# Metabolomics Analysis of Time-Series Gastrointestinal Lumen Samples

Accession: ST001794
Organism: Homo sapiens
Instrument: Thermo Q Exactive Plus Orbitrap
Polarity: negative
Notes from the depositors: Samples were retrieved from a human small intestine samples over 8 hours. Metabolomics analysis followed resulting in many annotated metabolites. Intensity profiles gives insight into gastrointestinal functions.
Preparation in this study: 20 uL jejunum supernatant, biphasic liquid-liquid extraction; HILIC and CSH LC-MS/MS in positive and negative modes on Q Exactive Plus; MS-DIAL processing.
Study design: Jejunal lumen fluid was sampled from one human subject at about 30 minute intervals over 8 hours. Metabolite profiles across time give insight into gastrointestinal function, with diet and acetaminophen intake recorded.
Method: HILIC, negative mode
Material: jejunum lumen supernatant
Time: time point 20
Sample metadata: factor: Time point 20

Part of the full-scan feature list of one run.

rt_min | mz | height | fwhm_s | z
1.28 | 167.835 | 4.1e5 | 8 | -
1.28 | 171.830 | 2.4e5 | 8 | -
1.28 | 160.934 | 1.9e5 | 9 | -
1.28 | 185.080 | 1.5e5 | 2 | 1
1.28 | 145.049 | 7.2e4 | 3 | -
1.29 | 132.866 | 3.9e5 | 2 | -
1.29 | 233.011 | 2.8e5 | 2 | -
1.29 | 134.863 | 2.7e5 | 8 | -
1.29 | 187.132 | 2.5e5 | 2 | -
1.29 | 301.074 | 1.7e5 | 2 | 1
1.29 | 136.861 | 1.1e5 | 8 | -
1.29 | 108.019 | 9.1e4 | 2 | -
1.29 | 357.227 | 7.7e4 | 2 | -
1.29 | 271.190 | 7.3e4 | 2 | -
1.29 | 174.963 | 7.3e4 | 8 | -
1.29 | 213.878 | 7.1e4 | 8 | -
1.29 | 257.818 | 6.9e4 | 8 | -
1.29 | 259.013 | 6.5e4 | 2 | -
1.30 | 191.045 | 2.7e5 | 2 | -
1.30 | 129.054 | 1.1e5 | 3 | -
1.30 | 157.085 | 7.9e4 | 2 | -
1.31 | 242.012 | 2.5e5 | 2 | -
1.31 | 184.862 | 1.8e5 | 4 | -
1.31 | 231.032 | 1.1e5 | 2 | -
1.31 | 140.984 | 1.0e5 | 20 | -
1.31 | 257.175 | 6.9e4 | 2 | -
1.32 | 343.211 | 1.7e5 | 2 | -
1.32 | 472.843 | 3.5e5 | 2 | -
1.32 | 227.829 | 2.2e5 | 2 | -
1.32 | 645.813 | 1.9e5 | 2 | -
1.32 | 436.647 | 1.9e5 | 1 | -
1.32 | 253.808 | 1.8e5 | 2 | -
1.32 | 285.858 | 1.6e5 | 2 | -
1.32 | 341.920 | 1.2e5 | 3 | -
1.32 | 435.650 | 6.9e4 | 2 | -
1.32 | 230.012 | 6.7e4 | 2 | -
1.32 | 395.744 | 6.5e4 | 2 | -
1.33 | 337.738 | 4.8e5 | 2 | -
1.33 | 438.647 | 3.1e5 | 2 | -
1.33 | 313.837 | 2.7e5 | 3 | 1
1.33 | 252.001 | 2.1e5 | 3 | 2
1.33 | 238.931 | 1.5e5 | 3 | -
1.33 | 173.117 | 1.4e5 | 3 | -
1.33 | 440.643 | 1.4e5 | 2 | -
1.33 | 448.648 | 1.3e5 | 2 | -
1.33 | 194.891 | 1.2e5 | 2 | -
1.33 | 224.835 | 1.1e5 | 2 | -
1.33 | 563.552 | 1.0e5 | 1 | -
1.33 | 312.869 | 9.5e4 | 2 | -
1.33 | 298.853 | 7.3e4 | 2 | -
1.33 | 445.640 | 6.6e4 | 3 | -
1.33 | 443.642 | 1.4e5 | 3 | -
1.33 | 344.712 | 9.6e4 | 2 | -
1.33 | 385.131 | 8.0e4 | 2 | -
1.33 | 471.616 | 7.9e4 | 2 | -
1.33 | 399.146 | 7.0e4 | 2 | -
1.34 | 270.206 | 4.2e5 | 2 | 1
1.34 | 243.159 | 3.2e5 | 2 | 1
1.34 | 94.028 | 1.5e5 | 2 | -
1.34 | 245.803 | 1.1e5 | 3 | -
1.34 | 214.107 | 1.1e5 | 2 | -
1.34 | 213.962 | 1.0e5 | 2 | -
1.34 | 329.195 | 7.5e4 | 1 | -
1.35 | 415.032 | 2.3e5 | 2 | -
1.35 | 379.154 | 6.9e4 | 4 | -
1.36 | 224.802 | 3.8e5 | 2 | -
1.36 | 226.800 | 2.7e5 | 2 | -
1.36 | 274.038 | 1.6e5 | 2 | -
1.36 | 204.980 | 6.8e4 | 2 | -
1.36 | 159.101 | 4.7e5 | 2 | 1
1.36 | 423.147 | 9.7e4 | 2 | 1
1.36 | 279.159 | 7.0e4 | 1 | -
1.37 | 315.180 | 4.6e5 | 2 | 1
1.38 | 154.024 | 2.9e5 | 1 | -
1.38 | 171.065 | 1.4e5 | 3 | -
1.38 | 256.191 | 1.3e5 | 2 | -
1.38 | 85.003 | 1.1e5 | 2 | -
1.38 | 225.011 | 1.0e5 | 2 | -
1.38 | 299.918 | 2.6e5 | 2 | -
1.38 | 229.143 | 2.4e5 | 2 | 1
1.38 | 226.977 | 2.2e5 | 2 | -
1.38 | 198.014 | 1.9e5 | 2 | -
1.38 | 77.791 | 6.8e4 | 4 | -
1.39 | 188.001 | 3.1e5 | 2 | 1
1.39 | 227.091 | 2.6e5 | 2 | -
1.39 | 283.109 | 8.7e4 | 2 | -
1.40 | 132.866 | 4.0e5 | 4 | -
1.40 | 150.054 | 1.1e5 | 2 | -
1.40 | 115.038 | 9.9e4 | 3 | -
1.40 | 372.111 | 2.3e5 | 2 | 1
1.40 | 301.164 | 1.5e5 | 2 | -
1.41 | 144.922 | 5.4e5 | 6 | -
1.41 | 101.932 | 2.4e5 | 4 | 1
1.41 | 160.039 | 1.8e5 | 2 | -
1.42 | 134.893 | 2.0e5 | 7 | -
1.42 | 227.996 | 1.7e5 | 2 | 1
1.42 | 60.543 | 1.6e5 | 2 | -
1.42 | 244.003 | 1.2e5 | 3 | 2
1.42 | 153.867 | 1.1e5 | 12 | -
1.42 | 218.995 | 1.0e5 | 2 | -
